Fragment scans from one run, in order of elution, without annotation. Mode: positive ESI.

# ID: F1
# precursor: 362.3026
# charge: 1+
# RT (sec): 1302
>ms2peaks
90.977,100
89.059,60
362.297,22
233.063,19
69.068,17
85.995,15
148.917,15
251.121,14
82.062,14
126.054,11
285.032,11
71.084,9
95.084,9
149.021,8

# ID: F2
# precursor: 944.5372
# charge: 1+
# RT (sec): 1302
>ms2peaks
876.549,100
877.553,50
878.558,32
944.536,19
808.578,13
817.474,10
879.463,7
878.218,7
879.139,7
730.283,7
876.664,6
906.314,6
804.547,5
818.153,4

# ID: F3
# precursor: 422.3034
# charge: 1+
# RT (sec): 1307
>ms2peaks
357.146,100
343.194,55
90.976,47
64.015,42
86.095,38
288.917,26
344.193,25
96.991,21
71.082,21
85.063,18
162.062,16
121.083,16
107.084,16
222.121,15

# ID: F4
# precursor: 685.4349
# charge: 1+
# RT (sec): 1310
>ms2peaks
685.434,100
498.316,3
619.057,2
401.347,2
588.410,2
428.754,2
292.909,2
98.070,2
483.168,2
612.287,2
382.085,2
393.228,2
571.126,2
123.064,2

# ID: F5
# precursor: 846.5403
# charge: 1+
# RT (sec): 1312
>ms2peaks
780.550,100
846.541,53
781.554,37
787.465,12
721.482,8
162.953,6
72.090,5
117.092,4
837.581,4
788.465,4
378.285,4
438.188,3
546.454,3
789.468,3

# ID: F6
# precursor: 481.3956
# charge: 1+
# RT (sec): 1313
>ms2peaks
481.399,100
441.295,22
449.790,12
337.155,11
176.918,9
413.268,9
415.269,8
404.223,7
389.244,7
146.069,7
366.801,7
177.109,6
413.195,6
342.266,6

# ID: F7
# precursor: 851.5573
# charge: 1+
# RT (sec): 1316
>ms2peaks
783.566,100
851.560,51
784.574,44
146.980,17
770.005,11
793.467,11
232.129,10
784.491,9
785.578,7
436.283,7
794.469,6
578.512,5
724.502,5
782.561,5

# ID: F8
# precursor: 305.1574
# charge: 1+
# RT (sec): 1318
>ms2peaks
305.158,100
90.976,7
69.069,7
137.030,6
109.099,6
249.180,5
183.840,3
247.152,2

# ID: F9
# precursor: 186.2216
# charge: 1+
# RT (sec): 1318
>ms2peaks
186.220,100
130.158,89
100.958,70
74.096,60
101.965,57
131.161,39
99.969,28
128.141,10
102.952,9
102.138,7
101.123,4

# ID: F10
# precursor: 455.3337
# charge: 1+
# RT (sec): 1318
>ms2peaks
455.332,100
113.097,8
81.069,6
99.080,5
301.136,5
415.121,4
184.885,4
425.299,3
162.099,3
101.121,2
183.133,2
217.114,2
364.783,2
283.260,2

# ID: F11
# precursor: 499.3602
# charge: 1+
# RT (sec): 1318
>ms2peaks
499.362,100
71.085,7
158.961,7
427.276,7
181.082,6
226.952,6
480.305,5
96.920,5
282.904,5
221.086,4
107.046,3
321.203,3
227.956,3
420.278,3

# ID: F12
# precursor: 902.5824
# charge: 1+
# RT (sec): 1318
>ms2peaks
902.574,100
834.598,69
835.600,69
775.521,23
782.559,22
146.980,11
843.488,11
836.602,11
836.507,11
723.584,10
719.500,9
313.027,9
845.494,8
199.148,8

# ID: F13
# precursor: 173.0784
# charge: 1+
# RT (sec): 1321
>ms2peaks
67.056,100
130.004,91
144.067,78
147.084,57
146.079,13
67.079,12
67.091,9
130.056,4
144.114,4

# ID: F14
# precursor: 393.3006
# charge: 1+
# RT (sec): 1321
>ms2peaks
327.224,100
393.300,79
185.009,48
243.087,35
335.303,32
262.923,25
321.206,22
336.298,17
130.966,16
170.997,15
167.032,14
313.163,12
370.211,11
84.868,10

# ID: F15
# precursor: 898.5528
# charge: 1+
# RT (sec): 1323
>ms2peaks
830.564,100
831.568,56
898.550,25
832.570,15
647.500,9
771.489,7
86.095,6
772.492,4

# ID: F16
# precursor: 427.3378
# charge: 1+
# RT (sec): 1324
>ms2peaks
427.337,100
90.976,9
84.043,9
109.103,7
359.139,5
163.149,5
147.061,4
217.751,3
188.124,3
280.139,3
266.753,2
310.832,1
163.175,1
359.348,1

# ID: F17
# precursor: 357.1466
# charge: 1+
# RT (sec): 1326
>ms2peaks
357.147,100
111.040,36
107.047,31
88.021,30
149.131,25
225.108,22
158.083,21
71.087,21
224.849,15
355.211,15
205.918,14
90.975,14
247.932,11
302.675,8

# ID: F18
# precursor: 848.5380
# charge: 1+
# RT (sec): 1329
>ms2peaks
782.564,100
780.550,46
783.568,42
781.553,27
848.540,12
723.490,5
721.471,4

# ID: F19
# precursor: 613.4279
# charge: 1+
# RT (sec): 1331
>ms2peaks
613.427,100
81.030,4
73.046,3
592.353,3
273.883,3
302.205,3
507.819,3
215.053,2
598.352,2
295.145,2
60.052,2
226.953,2
184.885,2
135.115,2

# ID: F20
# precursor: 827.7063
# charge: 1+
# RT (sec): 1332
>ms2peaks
771.493,100
827.709,99
647.502,40
184.073,22
86.095,11
90.978,10
772.489,10
327.937,9
779.559,9
734.659,8
226.951,8
293.136,7
122.069,7
469.924,7

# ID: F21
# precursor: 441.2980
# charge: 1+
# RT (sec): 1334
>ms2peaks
441.298,100
90.976,46
89.061,34
323.224,30
205.126,27
117.091,24
382.279,21
146.907,16
411.290,15
241.040,12
177.164,12
99.043,7
220.936,6
409.254,6

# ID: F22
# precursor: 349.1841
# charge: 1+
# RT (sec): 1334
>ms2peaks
349.183,100
71.086,12
293.175,9
142.937,7
158.961,3
346.791,1
293.223,1

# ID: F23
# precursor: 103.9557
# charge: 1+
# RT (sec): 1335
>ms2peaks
60.081,100
79.919,28
60.115,15
93.187,12
60.105,8

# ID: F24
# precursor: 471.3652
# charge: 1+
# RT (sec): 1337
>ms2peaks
471.366,100
444.807,9
367.300,8
101.058,6
422.231,6
210.906,5
191.027,5
305.156,5
442.279,5
231.132,5
183.174,5
329.167,3
173.961,3
161.096,3

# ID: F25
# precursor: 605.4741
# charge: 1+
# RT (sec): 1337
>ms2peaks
605.469,100
127.111,11
445.364,10
153.051,9
480.107,9
549.379,8
527.263,7
421.329,7
471.331,6
503.308,6
426.326,6
291.132,6
270.913,6
334.918,6

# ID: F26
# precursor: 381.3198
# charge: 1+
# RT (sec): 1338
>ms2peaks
83.085,100
90.976,96
267.113,82
350.270,57
195.117,56
190.010,44
302.244,35
229.218,32
307.183,29
222.889,28
247.088,20
352.404,20
185.883,11
104.130,10

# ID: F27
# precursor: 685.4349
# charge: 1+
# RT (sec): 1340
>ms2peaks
685.432,100
288.151,10
602.966,10
669.513,6
341.014,6
391.195,6
133.083,5
670.514,5
526.235,5
345.905,5
457.276,5
613.345,4
657.512,3
338.167,3

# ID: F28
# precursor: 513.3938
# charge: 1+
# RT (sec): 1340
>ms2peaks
203.026,100
496.387,67
295.192,52
495.377,49
90.976,48
500.410,48
261.131,47
310.916,39
511.212,35
327.247,35
332.931,34
136.112,34
102.097,33
343.220,32

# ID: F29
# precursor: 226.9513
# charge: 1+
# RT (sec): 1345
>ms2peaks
90.978,100
83.085,30
152.109,29
98.964,12
109.051,9
171.114,8
184.099,7
155.062,5
91.072,4
91.028,3

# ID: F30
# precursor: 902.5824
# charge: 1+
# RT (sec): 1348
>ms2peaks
834.597,100
835.599,58
775.524,22
651.536,20
531.293,17
681.805,15
317.210,15
652.544,12
550.804,10
400.864,9
544.438,8
745.577,8
305.982,7
631.109,7

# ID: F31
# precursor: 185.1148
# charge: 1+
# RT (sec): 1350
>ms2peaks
98.961,100
130.160,59
100.957,59
99.969,57
101.964,20
60.936,20
74.098,16
93.057,15
128.143,10
139.006,9
100.928,8
98.059,6
84.944,4

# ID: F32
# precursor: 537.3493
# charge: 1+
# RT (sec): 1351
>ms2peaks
537.352,100
174.022,68
425.903,49
67.022,44
345.859,36
221.084,36
281.045,34
89.059,33
147.076,30
483.267,29
405.310,28
417.032,27
506.384,25
283.199,24

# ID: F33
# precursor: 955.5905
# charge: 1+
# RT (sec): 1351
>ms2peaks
955.583,100
940.195,26
802.535,16
863.219,13
829.646,13
149.056,11
668.118,10
806.329,10
261.143,10
485.177,9
682.800,9
501.056,8
761.913,8
786.535,8

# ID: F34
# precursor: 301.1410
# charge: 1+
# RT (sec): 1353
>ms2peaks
81.001,100
219.196,69
106.083,61
88.076,47
84.960,34
255.916,17
255.155,16
269.026,13
106.103,9
81.036,7
180.104,7
106.131,5

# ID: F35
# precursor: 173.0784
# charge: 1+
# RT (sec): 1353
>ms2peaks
62.928,100
133.928,69
161.093,22
133.171,16
62.059,9
62.966,7

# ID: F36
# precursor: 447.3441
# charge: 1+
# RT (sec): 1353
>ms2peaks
447.345,100
365.141,54
321.115,39
86.096,24
90.975,21
237.177,20
415.281,16
301.132,16
417.827,15
129.985,14
433.198,13
401.415,11
154.998,11
173.130,9

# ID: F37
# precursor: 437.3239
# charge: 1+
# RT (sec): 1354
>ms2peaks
437.324,100
151.035,22
318.791,22
282.877,16
279.190,14
99.042,14
316.811,13
106.950,11
392.243,10
294.203,8
85.961,8
324.149,8
372.225,7
405.258,6

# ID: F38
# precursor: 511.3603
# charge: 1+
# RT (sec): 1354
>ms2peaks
511.357,100
495.380,22
220.935,21
276.202,21
451.319,18
399.173,17
344.855,15
221.113,14
339.213,13
227.125,13
125.130,13
229.182,12
297.221,12
308.913,12

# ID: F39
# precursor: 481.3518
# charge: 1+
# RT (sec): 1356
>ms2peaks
481.347,100
90.977,7
441.291,6
450.216,5
89.057,5
80.947,5
188.126,5
449.318,5
179.105,4
278.889,4
447.272,4
327.134,4
81.070,4
287.195,4

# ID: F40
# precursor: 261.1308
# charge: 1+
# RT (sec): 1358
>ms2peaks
261.131,100
84.960,5
64.977,3
141.020,3
90.976,2
217.051,2
98.068,2
173.048,1
200.198,1
245.284,1
103.076,1
143.171,1

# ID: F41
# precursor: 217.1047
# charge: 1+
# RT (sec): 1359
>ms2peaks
136.927,100
211.241,70
217.103,60
93.055,49
123.010,27
200.104,17
128.873,14
136.978,7

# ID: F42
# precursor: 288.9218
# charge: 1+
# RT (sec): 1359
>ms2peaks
90.976,100
242.247,16
73.045,13
135.000,12
112.970,10
233.080,9
228.236,8
166.859,8
262.323,6
243.259,5
242.755,3

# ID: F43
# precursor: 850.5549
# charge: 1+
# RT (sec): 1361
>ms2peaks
783.569,100
782.568,96
850.565,54
669.477,28
793.475,22
784.573,21
723.486,16
794.481,13
621.465,12
792.476,12
86.095,11
724.495,11
666.776,10
791.496,10

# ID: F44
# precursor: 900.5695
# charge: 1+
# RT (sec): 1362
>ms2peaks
832.579,100
834.599,51
833.583,50
835.596,35
900.568,28
760.495,12
719.533,11
584.797,10
812.839,10
260.882,9
500.169,9
560.866,9
557.107,8
833.067,8

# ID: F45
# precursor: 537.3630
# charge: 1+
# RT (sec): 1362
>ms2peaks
316.003,100
378.228,73
402.835,71
432.299,69
73.046,67
471.183,62
310.167,61
405.330,57
71.087,56
505.334,55
381.260,53
505.379,47
423.315,40
107.109,38

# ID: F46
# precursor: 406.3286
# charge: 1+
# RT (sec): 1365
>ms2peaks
360.322,100
343.193,61
90.976,59
166.059,51
350.992,46
406.325,45
365.160,43
195.120,38
306.097,35
221.130,34
80.946,33
150.064,32
114.967,32
220.901,30

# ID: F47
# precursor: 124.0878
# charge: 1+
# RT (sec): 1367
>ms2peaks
84.960,100
84.937,10
83.067,7
85.932,6
98.963,5
84.999,4
108.136,3

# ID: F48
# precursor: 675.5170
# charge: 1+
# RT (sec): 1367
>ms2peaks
675.512,100
83.084,21
577.356,15
335.139,12
321.246,10
539.313,9
482.903,9
519.789,8
567.787,8
153.049,7
433.295,7
591.359,7
482.713,7
613.036,6

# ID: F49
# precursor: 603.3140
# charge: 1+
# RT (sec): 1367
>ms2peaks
603.310,100
584.862,19
107.007,18
276.225,14
309.278,12
105.067,12
69.070,12
483.361,9
198.936,9
466.804,9
123.079,8
367.142,8
537.482,7
489.756,7

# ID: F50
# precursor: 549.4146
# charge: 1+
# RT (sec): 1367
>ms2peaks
549.415,100
405.166,34
406.815,32
334.807,29
372.201,25
353.186,24
133.103,23
198.937,21
391.315,21
287.120,18
313.176,18
419.812,16
436.137,16
91.080,14

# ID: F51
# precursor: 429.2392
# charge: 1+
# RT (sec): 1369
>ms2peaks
156.100,100
90.977,42
349.166,37
397.171,36
148.934,36
151.057,32
151.853,30
151.013,30
64.976,28
217.879,26
83.087,25
354.845,24
381.997,24
268.964,23

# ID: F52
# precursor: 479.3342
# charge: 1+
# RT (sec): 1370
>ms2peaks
328.231,100
479.333,85
258.103,71
214.912,67
449.244,67
281.984,52
307.189,49
431.181,44
256.905,43
89.056,36
110.103,33
247.008,31
82.941,27
375.212,27

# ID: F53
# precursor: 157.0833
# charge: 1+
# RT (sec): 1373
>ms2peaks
72.988,100
85.065,69
88.978,55
72.934,27

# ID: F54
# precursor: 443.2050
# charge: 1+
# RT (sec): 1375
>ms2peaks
443.204,100
80.947,18
304.052,11
405.218,10
405.477,10
202.961,10
308.783,9
165.093,9
352.785,8
384.290,6
422.846,5
317.816,5
396.710,5
357.846,4

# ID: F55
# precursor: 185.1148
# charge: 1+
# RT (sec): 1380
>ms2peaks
84.959,100
98.961,96
96.960,53
100.957,47
99.968,44
130.158,42
99.942,36
101.965,33
82.958,28
155.887,24
102.965,19
102.931,17
97.970,15
141.980,14

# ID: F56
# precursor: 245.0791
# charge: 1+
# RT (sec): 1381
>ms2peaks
84.959,100
146.119,49
80.949,38
166.866,31
106.085,25
172.931,11
84.988,8
172.948,5
85.000,4
80.990,4
206.109,3

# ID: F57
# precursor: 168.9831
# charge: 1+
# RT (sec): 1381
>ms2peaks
96.936,100
130.931,37
96.955,28
110.072,26
86.061,20
110.095,8
96.975,7
105.074,5
97.085,4
86.080,3

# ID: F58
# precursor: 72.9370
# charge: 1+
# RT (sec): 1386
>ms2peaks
72.937,100
67.923,37
69.680,4

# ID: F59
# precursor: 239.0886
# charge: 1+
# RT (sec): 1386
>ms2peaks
181.876,100
96.938,87
194.928,30
229.087,24
181.958,15
232.169,12
181.914,10
84.089,8
229.104,7
181.985,7
232.193,4

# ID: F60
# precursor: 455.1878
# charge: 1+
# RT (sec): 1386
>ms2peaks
455.189,100
414.761,92
369.793,49
136.061,43
135.054,14
244.792,8
280.980,8
414.838,7
71.880,7
264.921,6
414.858,5
245.257,4
369.877,4

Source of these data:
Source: Homo sapiens
MS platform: 6540 Q-TOF LC/MS
Study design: Human MAIT cells from healthy donors were stimulated for 16 h with cytokines (IL-12/IL-18), anti-CD3/CD28 antibodies or both, and compared with unstimulated cells. The study asks how TCR-dependent and TCR-independent stimulation change the intracellular metabolome.
Time: 16 h
Treatment: IL-12/IL-18 plus anti-CD3/CD28
Material: MAIT cells (CD161+ TCR Va7.2+), intracellular extract
Study: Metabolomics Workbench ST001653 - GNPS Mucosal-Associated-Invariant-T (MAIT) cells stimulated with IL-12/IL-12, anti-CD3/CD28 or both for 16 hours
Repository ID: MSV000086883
